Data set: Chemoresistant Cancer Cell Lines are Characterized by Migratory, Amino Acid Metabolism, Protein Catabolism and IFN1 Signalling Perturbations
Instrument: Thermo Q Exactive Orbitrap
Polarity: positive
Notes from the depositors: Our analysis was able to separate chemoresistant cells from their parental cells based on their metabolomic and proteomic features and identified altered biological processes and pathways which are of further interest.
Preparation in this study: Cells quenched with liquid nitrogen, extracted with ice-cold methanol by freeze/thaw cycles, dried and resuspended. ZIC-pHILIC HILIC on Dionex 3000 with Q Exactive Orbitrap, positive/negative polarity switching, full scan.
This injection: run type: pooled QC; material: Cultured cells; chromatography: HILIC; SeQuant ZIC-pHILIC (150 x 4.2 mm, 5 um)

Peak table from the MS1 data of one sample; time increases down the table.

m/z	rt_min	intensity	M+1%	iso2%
120.066	9.78	4.5e6	-	-
466.100	9.78	1.6e6	-	-
120.115	9.78	1.3e6	-	-
106.086	9.78	8.5e5	-	-
144.963	9.79	4.1e6	-	-
239.063	9.79	3.6e6	-	-
144.102	9.79	3.4e6	-	-
145.004	9.79	2.9e6	-	-
144.998	9.79	2.1e6	-	-
184.118	9.79	1.9e6	-	-
146.961	9.79	1.7e6	-	-
123.055	9.79	1.2e6	-	-
166.056	9.81	2.3e6	-	-
103.959	9.81	9.8e5	-	-
295.129	9.82	4.9e6	-	-
166.034	9.82	2.0e6	-	-
114.055	9.84	3.9e6	-	-
501.185	9.84	1.1e6	-	-
472.176	9.84	9.8e5	-	-
194.118	9.85	1.8e6	-	-
132.965	9.85	9.2e5	-	-
144.994	9.87	3.2e6	-	-
99.092	9.87	1.7e6	-	-
239.203	9.87	1.6e6	-	-
285.817	9.87	1.5e6	-	-
156.077	9.87	1.1e6	-	-
88.075	9.87	1.1e6	-	-
146.999	9.87	9.8e5	-	-
162.984	9.87	8.7e5	-	-
263.083	9.88	1.3e6	-	-
300.204	9.88	1.0e6	-	-
144.973	9.90	2.8e6	-	-
146.968	9.90	1.5e6	-	-
144.936	9.90	1.3e6	-	-
340.281	9.90	1.1e6	-	-
239.145	9.91	2.7e6	-	-
145.001	9.91	2.3e6	-	-
451.197	9.91	1.2e6	-	-
239.073	9.93	2.7e6	-	-
697.538	9.93	1.6e6	-	-
976.382	9.93	1.3e6	86	-
217.003	9.93	1.1e6	-	-
383.218	9.93	8.4e5	-	-
787.605	9.94	1.0e6	-	-
145.031	9.94	9.1e5	-	-
500.189	9.96	2.1e6	-	-
132.054	9.96	1.3e6	-	-
349.766	9.96	1.1e6	-	-
542.117	9.97	1.5e6	-	-
342.169	9.97	1.4e6	-	-
245.150	9.97	1.3e6	-	-
176.092	9.97	1.1e6	-	-
288.253	9.97	1.1e6	-	-
276.196	9.97	1.1e6	-	-
515.159	9.97	8.3e5	-	-
158.081	9.99	3.1e6	-	-
149.023	9.99	1.1e6	-	-
324.826	9.99	1.1e6	-	-
414.781	9.99	8.6e5	-	-
164.038	10.00	2.0e6	-	-
99.092	10.00	2.0e6	-	-
256.132	10.00	1.4e6	-	-
327.846	10.00	1.2e6	-	-
152.037	10.00	1.1e6	-	-
344.053	10.00	1.0e6	-	-
239.153	10.02	3.0e6	-	-
262.091	10.02	1.9e6	-	-
238.915	10.02	1.4e6	-	-
400.244	10.02	1.1e6	-	-
144.957	10.02	9.1e5	-	-
541.116	10.03	4.3e6	-	-
132.110	10.05	2.4e6	-	-
739.283	10.05	1.6e6	-	-
130.060	10.05	1.4e6	-	-
147.076	10.05	1.2e6	-	-
239.199	10.06	1.5e6	-	-
130.069	10.06	1.3e6	-	-
148.061	10.06	1.3e6	-	-
391.285	10.06	1.0e6	-	-
186.124	10.06	8.1e5	-	-
145.004	10.09	2.1e6	-	-
132.140	10.09	1.8e6	-	-
239.054	10.09	1.5e6	-	-
976.385	10.09	1.4e6	-	-
175.144	10.09	1.4e6	-	-
147.003	10.09	9.6e5	-	-
146.027	10.09	9.2e5	-	-
130.034	10.09	8.2e5	-	-
88.076	10.11	1.3e6	-	-
235.926	10.11	1.3e6	-	-
788.611	10.11	9.6e5	-	-
191.067	10.11	9.4e5	-	-
312.111	10.12	2.7e6	-	-
203.081	10.12	1.4e6	-	-
248.149	10.12	1.3e6	-	-
459.191	10.12	1.0e6	-	-
239.012	10.14	1.8e6	-	-
339.139	10.14	1.2e6	-	-
543.114	10.15	2.5e6	-	-
208.099	10.15	1.9e6	-	-
198.087	10.15	1.1e6	-	-
145.030	10.15	9.2e5	-	-
152.037	10.19	1.0e6	-	-
343.190	10.20	4.5e6	-	-
350.192	10.20	3.4e6	-	-
99.092	10.20	1.8e6	-	-
162.076	10.20	9.6e5	-	-
132.125	10.22	2.5e6	-	-
239.205	10.22	1.6e6	-	-
159.065	10.22	1.1e6	-	-
235.050	10.23	4.7e6	-	-
540.118	10.23	3.9e6	-	-
373.200	10.23	2.0e6	-	-
85.028	10.23	1.9e6	-	-
221.035	10.23	1.9e6	-	-
431.115	10.25	3.2e6	43	51
693.302	10.25	1.9e6	-	-
405.806	10.25	1.6e6	-	-
131.337	10.26	5.5e6	-	-
132.873	10.26	5.1e6	-	-
455.205	10.26	4.2e6	25	51
138.116	10.26	2.0e6	-	-
358.270	10.26	2.0e6	-	-
584.437	10.28	2.5e6	-	-
237.049	10.28	2.1e6	-	-
454.154	10.28	1.5e6	-	-
92.058	10.28	1.2e6	-	-
453.153	10.29	1.8e6	-	-
562.209	10.29	1.3e6	-	-
263.196	10.29	1.0e6	-	-
92.110	10.31	2.8e6	-	-
300.020	10.32	1.9e6	-	-
144.994	10.32	1.7e6	-	-
239.126	10.34	3.1e6	-	-
132.047	10.34	2.2e6	-	-
130.060	10.35	2.1e6	-	-
847.398	10.35	1.4e6	-	-
132.060	10.37	4.0e6	-	-
779.214	10.37	1.2e6	-	-
141.114	10.38	1.3e6	-	-
212.087	10.38	8.0e5	-	-
192.065	10.40	2.0e6	-	-
447.191	10.41	2.5e6	-	-
240.984	10.43	2.2e6	-	-
237.250	10.43	2.2e6	-	-
131.339	10.43	2.1e6	-	-
132.871	10.43	2.1e6	-	-
131.047	10.44	1.6e6	-	-
777.215	10.44	1.6e6	-	-
145.005	10.44	1.1e6	-	-
132.054	10.46	3.4e6	-	-
738.287	10.46	2.5e6	-	-
152.032	10.46	1.2e6	-	-
139.098	10.47	2.2e6	-	-
145.001	10.47	1.5e6	-	-
147.076	10.49	2.3e6	-	-
130.011	10.49	1.5e6	-	-
130.032	10.50	2.7e6	-	-
834.351	10.50	2.4e6	-	-
239.159	10.50	2.0e6	-	-
697.540	10.50	1.2e6	-	-
85.052	10.50	1.1e6	-	-
141.066	10.52	2.1e6	-	-
955.400	10.52	1.9e6	-	-
238.974	10.52	1.6e6	-	-
130.090	10.52	1.4e6	-	-
481.202	10.52	1.1e6	-	-
953.401	10.53	5.1e6	-	-
975.381	10.53	3.0e6	-	-
400.175	10.53	1.6e6	-	-
88.076	10.53	1.6e6	-	-
500.190	10.55	2.9e6	-	-
780.848	10.55	1.5e6	-	-
248.149	10.56	3.5e6	-	-
239.051	10.56	3.0e6	-	-
718.303	10.56	1.6e6	-	-
369.151	10.58	3.5e6	-	-
954.400	10.58	2.8e6	-	-
131.048	10.58	2.0e6	-	-
194.117	10.58	1.8e6	-	-
239.008	10.59	4.4e6	-	-
239.197	10.59	3.6e6	-	-
194.085	10.59	1.4e6	-	-
239.243	10.61	1.8e6	-	-
113.107	10.61	1.6e6	-	-
106.086	10.61	1.4e6	-	-
99.092	10.62	4.6e6	-	-
152.037	10.64	2.4e6	-	-
608.299	10.65	3.5e6	-	-
847.397	10.65	2.9e6	-	-
342.054	10.65	2.4e6	-	-
238.972	10.67	1.7e6	-	-
240.989	10.68	3.5e6	-	-
256.133	10.68	2.9e6	-	-
284.164	10.68	2.5e6	-	-
92.549	10.68	1.4e6	-	-
373.201	10.70	4.7e6	-	-
212.106	10.70	1.7e6	-	-
311.966	10.70	1.6e6	-	-
377.218	10.71	5.2e6	-	-
834.854	10.71	1.9e6	-	-
118.103	10.73	5.1e6	-	-
118.071	10.73	3.6e6	-	-
433.113	10.73	1.6e6	-	-
356.185	10.74	5.5e6	-	-
92.058	10.74	1.6e6	-	-
132.144	10.76	3.8e6	-	-
118.122	10.76	3.1e6	-	-
431.114	10.76	2.9e6	-	-
432.115	10.76	2.1e6	-	-
455.205	10.77	3.2e6	41	62
562.208	10.77	2.0e6	-	-
584.438	10.77	2.0e6	-	-
118.040	10.77	1.2e6	-	-
119.083	10.79	4.6e6	-	-
326.109	10.79	3.2e6	-	-
189.087	10.80	3.9e6	-	-
235.050	10.80	3.7e6	-	-
223.033	10.80	3.1e6	-	-
358.270	10.80	3.0e6	-	-
237.049	10.80	2.6e6	-	-
299.139	10.80	2.6e6	-	-
309.968	10.80	1.5e6	-	-
538.119	10.82	4.5e6	-	-
239.066	10.82	3.3e6	-	-
92.110	10.82	1.9e6	-	-
514.313	10.82	1.5e6	-	-
777.215	10.82	1.4e6	-	-
174.124	10.83	1.8e6	-	-
131.338	10.83	1.8e6	-	-
115.075	10.83	1.0e6	-	-
132.141	10.85	4.8e6	-	-
132.088	10.85	4.6e6	-	-
118.119	10.85	3.6e6	-	-
263.197	10.85	2.6e6	-	-
693.302	10.85	1.8e6	-	-
190.082	10.85	1.4e6	-	-
975.383	10.86	3.4e6	49	-
320.182	10.86	1.8e6	-	-
542.117	10.86	1.2e6	-	-
118.069	10.88	3.1e6	-	-
132.064	10.88	2.2e6	-	-
118.054	10.88	1.7e6	-	-
543.114	10.89	2.6e6	-	-
132.122	10.89	1.7e6	-	-
147.978	10.89	1.6e6	-	-
737.285	10.91	5.4e6	35	-
145.029	10.91	1.0e6	-	-
102.066	10.92	9.6e5	-	-
160.108	10.94	1.3e6	-	-
130.159	10.94	1.2e6	-	-
340.281	10.94	1.1e6	-	-
196.884	10.94	1.0e6	-	-
515.160	10.94	1.0e6	-	-
512.107	10.94	9.9e5	-	-
279.157	10.95	1.1e6	-	-
146.968	10.95	1.0e6	-	-
180.116	10.97	2.8e6	-	-
144.970	10.97	2.4e6	-	-
95.060	10.97	1.1e6	-	-
191.103	10.97	1.1e6	-	-
710.273	10.97	1.0e6	-	-
472.176	10.98	2.2e6	-	-
599.401	10.98	1.6e6	-	-
239.139	10.98	1.0e6	-	-
285.817	10.98	9.9e5	-	-
213.123	10.98	9.6e5	-	-
238.915	10.98	9.2e5	-	-
129.066	11.00	2.2e6	-	-
262.128	11.00	1.7e6	-	-
144.998	11.00	1.4e6	-	-
336.177	11.00	9.8e5	-	-
342.170	11.00	9.2e5	-	-
283.070	11.00	9.1e5	-	-
451.197	11.00	8.7e5	-	-
229.181	11.00	8.1e5	-	-
147.076	11.01	3.4e6	-	-
276.108	11.01	1.1e6	-	-
277.062	11.03	2.6e6	-	-
281.821	11.03	1.6e6	-	-
132.965	11.03	1.5e6	-	-
288.253	11.03	1.3e6	-	-
144.936	11.03	9.0e5	-	-
178.086	11.04	4.9e6	-	-
430.872	11.04	9.0e5	-	-
324.826	11.04	8.4e5	-	-
390.153	11.06	2.6e6	-	-
502.711	11.06	1.8e6	-	-
407.159	11.06	1.1e6	-	-
394.171	11.06	1.1e6	-	-
112.051	11.06	1.0e6	-	-
471.375	11.08	3.1e6	-	-
258.108	11.08	2.6e6	-	-
135.035	11.08	1.2e6	-	-
295.129	11.08	1.2e6	-	-
212.061	11.08	1.2e6	-	-
150.105	11.09	3.1e6	-	-
254.010	11.09	2.5e6	-	-
786.598	11.09	1.4e6	-	-
213.978	11.11	3.6e6	-	-
341.939	11.11	2.9e6	-	-
144.962	11.11	1.6e6	-	-
215.094	11.11	1.4e6	-	-
172.040	11.11	1.3e6	-	-
276.728	11.11	1.2e6	-	-
102.055	11.12	4.0e6	-	-
138.049	11.12	2.7e6	-	-
158.068	11.12	1.2e6	-	-
786.161	11.12	9.6e5	-	-
343.937	11.14	2.7e6	-	-
376.226	11.14	1.4e6	-	-
191.085	11.14	1.2e6	-	-
123.055	11.15	1.3e6	-	-
238.991	11.15	1.1e6	-	-
139.058	11.15	1.0e6	-	-
170.043	11.15	8.1e5	-	-
188.128	11.17	2.4e6	-	-
323.850	11.17	1.7e6	-	-
760.582	11.17	1.2e6	-	-
361.028	11.17	1.1e6	-	-
150.993	11.17	1.0e6	-	-
432.870	11.17	9.7e5	-	-
134.031	11.17	9.0e5	-	-
90.037	11.17	8.2e5	-	-
150.068	11.18	5.4e6	-	-
150.079	11.18	5.0e6	-	-
106.050	11.18	2.9e6	-	-
193.142	11.18	2.0e6	-	-
504.709	11.18	1.6e6	-	-
105.056	11.18	1.5e6	-	-
445.165	11.18	9.2e5	-	-
87.026	11.18	8.2e5	-	-
150.041	11.20	4.7e6	-	-
194.118	11.20	2.8e6	-	-
212.074	11.20	2.3e6	-	-
144.964	11.20	1.7e6	-	-
145.003	11.20	1.6e6	-	-
227.677	11.20	1.5e6	-	-
184.072	11.20	1.2e6	-	-
212.133	11.20	1.1e6	-	-
164.981	11.20	9.0e5	-	-
383.217	11.20	8.8e5	-	-
235.926	11.20	8.7e5	-	-
112.087	11.21	3.2e6	-	-
150.007	11.21	2.4e6	-	-
417.775	11.21	1.8e6	-	-
327.846	11.21	1.1e6	-	-
229.101	11.21	9.1e5	-	-
351.206	11.23	4.5e6	-	-
144.992	11.23	2.1e6	-	-
354.149	11.23	1.8e6	-	-
411.780	11.24	4.1e6	-	-
214.100	11.24	2.5e6	-	-
371.148	11.24	1.5e6	-	-
506.708	11.24	1.1e6	-	-
228.098	11.26	5.5e6	-	-
443.196	11.26	3.6e6	28	-
170.118	11.26	2.9e6	-	-
196.097	11.26	1.5e6	-	-
238.915	11.26	1.1e6	-	-
144.937	11.26	9.8e5	-	-
144.994	11.27	2.5e6	-	-
212.116	11.27	1.8e6	-	-
162.984	11.27	1.5e6	-	-
143.073	11.27	1.3e6	-	-
276.196	11.27	1.2e6	-	-
106.086	11.27	1.0e6	-	-
500.712	11.27	9.7e5	-	-
300.204	11.27	8.7e5	-	-
224.128	11.29	4.0e6	18	-
186.113	11.29	2.3e6	-	-
243.053	11.29	2.1e6	-	-
417.188	11.29	2.1e6	-	-
325.849	11.29	2.0e6	-	-
431.169	11.29	2.0e6	-	-
141.114	11.29	1.8e6	-	-
349.265	11.29	1.8e6	-	-
212.079	11.29	1.7e6	-	-
228.082	11.29	1.5e6	-	-
212.068	11.29	1.1e6	-	-
127.073	11.30	1.3e6	-	-
175.119	11.30	1.1e6	-	-
146.968	11.30	1.0e6	-	-
144.967	11.32	1.5e6	-	-
205.129	11.32	1.0e6	-	-
212.128	11.32	8.8e5	-	-
191.055	11.33	1.9e6	-	-
250.051	11.33	1.9e6	-	-
117.057	11.33	1.6e6	-	-
199.101	11.33	9.0e5	-	-
118.065	11.35	4.7e6	-	-
144.081	11.35	3.8e6	-	-
422.218	11.35	3.1e6	-	-
170.060	11.35	1.6e6	-	-
130.065	11.35	1.6e6	-	-
199.064	11.35	1.4e6	-	-
353.192	11.35	1.3e6	-	-
210.899	11.35	1.0e6	-	-
115.054	11.35	9.0e5	-	-
159.092	11.36	4.1e6	-	-
